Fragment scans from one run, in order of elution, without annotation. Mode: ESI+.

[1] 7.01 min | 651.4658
80.0527	8
95.0855	10
127.1078	18
133.0974	5
139.0757	8
145.0994	8
277.2067	14
279.2328	25
280.2321	14
280.2687	11
296.2589	100
297.2600	76
318.2278	23
318.2404	27
320.2214	8
320.2558	35
320.2707	12
327.1217	12
337.2746	12
338.2686	16
354.2029	26
355.3169	8
355.3291	16
355.3419	16
356.1949	16
356.2222	12
356.3162	4
356.3475	22
363.1151	12
373.1678	8
373.2436	12
421.3122	9
615.4761	5
616.4630	11
616.4927	5
633.3967	22

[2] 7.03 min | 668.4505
95.0835	3
109.1019	12
279.2317	49
295.1418	10
296.2619	100
373.2145	21
390.2271	8
668.4498	14

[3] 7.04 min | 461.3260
72.0529	6
147.1142	4
167.0700	30
425.3082	100
461.3255	57

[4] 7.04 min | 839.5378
67.0553	2
149.0237	6
151.0348	2
278.2486	4
279.2214	4
279.2352	12
291.0940	3
296.2584	100
421.3114	2

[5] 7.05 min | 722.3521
109.1027	5
131.0490	22
137.0570	4
161.0556	9
163.0759	6
175.0793	2
211.0993	5
215.0685	27
291.1120	3
307.0942	91
339.1275	100
441.1806	7
687.3724	4
687.4020	4

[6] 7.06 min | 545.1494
123.1152	1
137.0600	7
138.0624	2
161.0579	7
162.0625	2
199.0855	1
260.0801	5
264.1118	1
276.0862	7
291.0958	18
292.1038	20
292.1276	1
323.1124	1
323.1372	10
324.1354	24
394.1692	2
396.1107	2
425.1939	5
426.2005	3
487.1326	3
487.1485	3
488.1354	2
488.1588	4
489.1571	23
499.1360	3
499.1628	1
500.1479	4
515.1251	3
515.1364	4
516.1586	7
517.1451	12
517.1829	6
528.1461	10
528.1654	5
543.1389	1
545.1458	100

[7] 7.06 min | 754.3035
133.0830	7
195.0709	39
279.2333	10
281.0980	27
367.1398	17
367.1588	6
453.1581	19
459.2635	12
539.2026	7
754.3145	100

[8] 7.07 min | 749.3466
41.0422	2
45.0368	1
69.0345	41
70.0392	1
87.0450	4
155.0691	100
156.0767	1
173.0811	5
241.1060	42
242.1121	2
259.1164	20
277.1320	4
327.1432	29
345.1448	2
345.1588	10
413.1741	7
413.1890	13
414.1853	4
431.1867	8
431.2153	3
449.1943	5
499.2125	24
517.2158	15
536.2319	4
585.2496	6
603.2513	10
603.2825	8
671.2888	1
707.3344	1
740.8265	7
741.3212	7
749.3541	48

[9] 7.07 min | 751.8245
69.0350	54
87.0470	1
133.0843	4
155.0698	41
241.1101	9
281.0970	14
297.0598	12
327.1440	10
367.1412	11
385.1373	9
453.1755	16
539.1895	8
625.2576	16
659.2159	3
708.7870	6
711.2710	38
711.3087	6
729.3126	9
751.8215	100

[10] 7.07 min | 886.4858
120.0810	1
161.1360	1
219.1488	4
247.1448	7
295.1397	3
349.1888	2
369.1295	2
387.1370	1
394.2141	5
448.2578	4
471.1934	3
493.2697	3
493.2881	4
496.2686	1
513.2833	12
541.3201	1
595.3074	1
595.3350	2
612.3380	2
640.3502	4
650.3629	1
739.4083	7
739.4359	4
742.4278	1
759.4190	2
759.4354	1
787.3793	2
787.4144	9
840.4990	2
841.4574	2
841.4841	3
858.4752	11
868.4372	4
868.4663	2
868.4976	3
886.4904	100

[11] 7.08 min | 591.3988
67.0554	1
71.0864	1
81.0703	4
95.0856	4
109.1011	3
121.1045	2
123.1166	3
137.1303	1
141.1274	6
149.1328	2
151.1118	2
154.1217	1
156.1439	1
163.1516	3
168.1407	1
169.1238	3
173.1310	2
175.1481	3
189.1664	1
207.1696	2
224.2033	3
243.2124	6
261.2201	12
278.1964	1
278.2484	32
279.2359	29
296.2337	2
296.2592	100
320.2557	3
565.8633	2

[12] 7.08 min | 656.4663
81.0738	4
105.0729	13
107.0862	4
121.1045	5
141.1269	15
261.2212	7
279.1561	7
279.2304	14
279.2422	11
280.2654	65
296.2463	15
296.2607	100
344.3120	8
359.2055	49
359.2256	8
361.1985	8
526.3358	89
536.3538	40

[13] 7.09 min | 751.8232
69.0345	100
155.0694	82
161.0612	10
233.2008	16
259.1271	40
281.1009	81
297.0524	32
298.0739	5
345.1573	22
367.1216	25
367.1385	18
407.6509	11
453.1794	17
469.1346	28
539.2048	67
539.2189	12
556.1849	19
643.2369	7
643.2709	13
700.7862	21
711.3096	21
712.2792	42
729.2869	28
735.4313	7

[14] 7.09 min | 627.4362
67.0531	2
83.0867	4
99.0821	2
107.0512	3
107.0847	3
109.1032	2
121.0623	6
123.1211	3
133.0640	4
161.0576	4
163.0738	24
177.0835	3
182.1870	5
189.0800	9
221.2280	3
245.2194	8
263.2343	7
280.2391	5
280.2622	75
280.2841	3
281.2686	3
296.2576	2
297.2527	2
298.2690	5
330.1694	100
592.3877	2
627.4283	7

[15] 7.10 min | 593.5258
71.0860	1
81.0698	2
95.0849	2
109.1004	2
119.0824	1
121.1007	3
123.1153	2
135.1155	1
137.1289	1
139.1104	2
141.1261	12
153.1252	1
156.1379	2
169.1588	1
177.1633	1
183.1367	6
195.1712	1
224.1994	2
233.2279	2
243.2100	5
245.2213	3
251.2342	2
261.2188	10
263.2377	3
278.2458	11
279.2307	36
280.2619	17
295.3224	2
296.2574	100
297.2638	2

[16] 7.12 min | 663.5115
133.0833	2
133.0932	2
221.1335	3
233.1900	3
277.2088	7
280.2651	6
296.2552	3
302.2328	22
318.2383	2
319.2477	5
320.2327	6
320.2547	6
331.2635	3
333.2776	2
348.2364	100
351.2142	2
364.2456	2
364.2832	6
365.2240	6
365.2967	3
365.3322	2
366.1669	2
366.2476	47
366.2997	24
366.3483	4
367.1380	5
368.1516	2
385.1934	1
418.3184	2
423.2438	2
557.3015	2
581.4960	2
617.5096	51
628.4123	2
647.4498	3
663.5071	16

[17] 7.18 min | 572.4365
45.0371	7
71.0852	4
89.0615	12
109.0955	4
117.0900	2
133.0856	21
185.1316	3
185.1912	7
229.2176	2
229.2294	6
318.2448	13
415.2542	8
519.3980	3
555.4001	17
555.4190	7
572.4315	100

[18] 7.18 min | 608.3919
89.0578	1
107.0874	1
135.1162	1
149.1334	2
177.1254	1
177.1649	1
181.1163	1
186.1535	4
215.1776	2
233.2281	6
243.2115	7
251.2461	4
261.2144	2
261.2308	6
278.2458	17
279.2304	17
279.2608	2
296.2603	100
297.2592	4
313.2494	2
405.3240	2
581.3679	2
608.4008	3

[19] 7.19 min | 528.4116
45.0362	5
57.0744	4
71.0898	8
85.1040	8
87.0478	3
89.0616	41
117.0860	4
133.0880	14
141.1602	4
177.1125	11
229.2207	8
251.1039	3
309.1894	13
371.2254	41
511.3810	100
528.4047	87

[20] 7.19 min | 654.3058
91.0578	35
107.0507	57
121.0643	25
133.0616	64
145.0659	66
147.0836	34
159.0773	47
163.0745	65
171.0716	12
189.0899	25
295.1252	32
297.2733	72
307.1334	16
325.1404	100
359.2491	70
407.3209	75
619.3692	69

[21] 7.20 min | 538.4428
83.0852	3
261.2265	8
281.0595	16
283.0535	13
351.3127	59
377.3298	5
377.3427	34
377.3740	12
417.3640	27
417.3781	37
465.3297	10
491.4361	26
491.4621	7
538.4443	100

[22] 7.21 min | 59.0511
41.0428	8
42.0170	7
42.8917	13
43.0209	100
43.0451	1
44.0289	4
53.0025	1
54.0133	1
59.0519	9

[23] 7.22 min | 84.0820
41.0426	28
42.0371	100
43.0579	24
53.0078	2
57.9362	5

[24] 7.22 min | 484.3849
45.0378	6
71.0874	7
85.1016	11
87.0460	5
89.0614	67
95.0891	5
133.0854	33
135.1144	4
141.1624	12
177.1122	39
207.0302	7
229.2180	3
229.2270	8
467.2955	15
467.3515	100
467.3763	35

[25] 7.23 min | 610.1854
73.0472	10
95.0837	2
221.0856	10
266.9965	36
279.2227	3
279.2462	3
280.2604	9
281.0641	17
296.2600	38
297.2597	30
355.0695	100
610.1879	40

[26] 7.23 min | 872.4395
85.0646	5
155.0713	4
179.0728	7
207.0560	6
207.0657	30
209.0788	36
225.0731	18
289.1413	4
309.1343	100
319.0981	13
323.1364	9
337.1065	3
369.1248	51
391.2120	17
735.3516	14

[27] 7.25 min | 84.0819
41.0428	28
42.0379	100
43.0580	18
53.0026	1
57.9378	4

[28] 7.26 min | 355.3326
57.0734	5
60.0840	100
81.0699	11
93.0676	6
126.9813	3
127.1102	3
135.0829	7
173.1334	4
187.0048	4
261.2213	5
279.2321	77
291.1611	10
296.2615	90
309.1796	40

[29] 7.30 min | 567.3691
135.1201	14
284.1821	98
296.2726	100
320.2509	62

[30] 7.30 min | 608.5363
81.0702	1
121.0998	1
135.1190	2
137.1368	2
177.1248	3
207.1023	1
233.2277	8
243.2102	2
243.2214	1
261.2262	5
279.2329	16
296.2588	100
297.2585	1
311.1180	2
311.1318	1
313.2301	1
320.2625	2
330.3347	2

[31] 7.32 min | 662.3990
297.2287	5
336.1773	7
367.1300	4
584.3609	7
662.3919	14
662.4062	100

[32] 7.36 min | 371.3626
67.0527	2
67.0596	2
73.0484	39
74.0977	37
83.0850	5
93.0718	10
109.0990	5
121.0970	9
131.0531	9
135.0782	6
135.1185	3
207.0261	4
209.1787	15
210.1584	8
250.9658	45
265.0238	13
267.0008	100
273.2553	13
281.0505	33
289.1418	27
308.2939	18
335.2807	5
335.3053	10
355.0727	49
356.0715	15

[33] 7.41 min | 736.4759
91.0548	8
151.0749	31
162.0635	11
171.0826	4
175.0758	4
184.1652	4
198.1908	4
203.1004	12
205.1244	4
245.2286	22
263.2377	25
280.1476	19
280.2666	100
281.2510	7
298.2185	15
298.2752	74
320.2599	61
383.1392	70
383.1751	17
393.2877	23
395.1934	6
407.2596	6
411.1568	6
439.2031	45
439.2185	63
441.2133	12
457.3056	18
701.4188	23
736.4705	23

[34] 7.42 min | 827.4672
827.3422	6
827.3707	6
827.4065	27
827.4551	100
827.4875	54

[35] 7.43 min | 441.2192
83.0836	7
87.0466	15
89.0600	3
91.0552	14
105.0659	22
107.0842	26
122.0672	4
123.0797	8
149.0597	13
151.0750	65
152.0414	18
152.0777	63
157.0977	14
161.0578	5
163.0690	9
177.0611	10
183.1188	20
205.1164	21
206.1225	16
207.1286	26
233.0738	22
234.0814	28
251.1683	17
297.1848	6
319.1963	46
384.1465	47
385.1355	21
385.1611	100
405.2763	15
405.3318	22
406.3319	29
423.3342	23
441.2233	100

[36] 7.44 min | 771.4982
187.1470	70
298.2780	88
367.1370	73
682.4449	100

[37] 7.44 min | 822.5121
85.0654	1
109.0292	3
169.0492	5
185.1303	1
211.0931	4
253.1068	5
292.1375	7
295.1565	4
310.1891	1
320.2543	5
373.1874	14
383.2563	2
384.3074	2
401.2772	1
409.2458	5
437.2427	8
499.1563	1
499.1888	4
514.3555	5
528.1916	1
550.3278	15
601.2426	8
621.3779	2
703.3017	2
749.2764	2
777.5138	3
804.5478	3
805.4301	3
805.4752	100
822.5151	12

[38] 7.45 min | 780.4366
85.0667	13
109.0286	27
127.0392	7
211.0961	54
229.1039	23
295.1516	37
295.1651	8
313.1526	8
313.1651	5
331.1743	22
415.2349	100
455.2569	3
780.4270	71

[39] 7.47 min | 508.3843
69.0697	4
81.0709	3
83.0528	2
85.0977	4
95.0884	2
97.1002	2
105.0681	7
106.0702	3
109.1014	8
121.1004	4
123.1245	8
135.1201	3
139.1128	8
149.1340	3
163.0718	1
177.1651	3
213.1234	2
261.2570	3
271.2405	3
279.2610	6
325.2721	25
381.2975	66
399.3026	12
399.3195	19
455.3442	2
462.1706	4
473.3428	100
491.2372	6

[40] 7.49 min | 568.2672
80.0511	70
105.0715	26
119.0494	2
145.1033	4
170.0089	8
195.0406	6
249.1222	10
369.1627	8
489.2389	13
568.2753	100

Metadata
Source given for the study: unidentified soil organisms
Acquired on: TripleTOF 5600
Material: soil
Method: positive mode, TripleTOF 5600
Study: Nitrogen deposition soil samples
Repository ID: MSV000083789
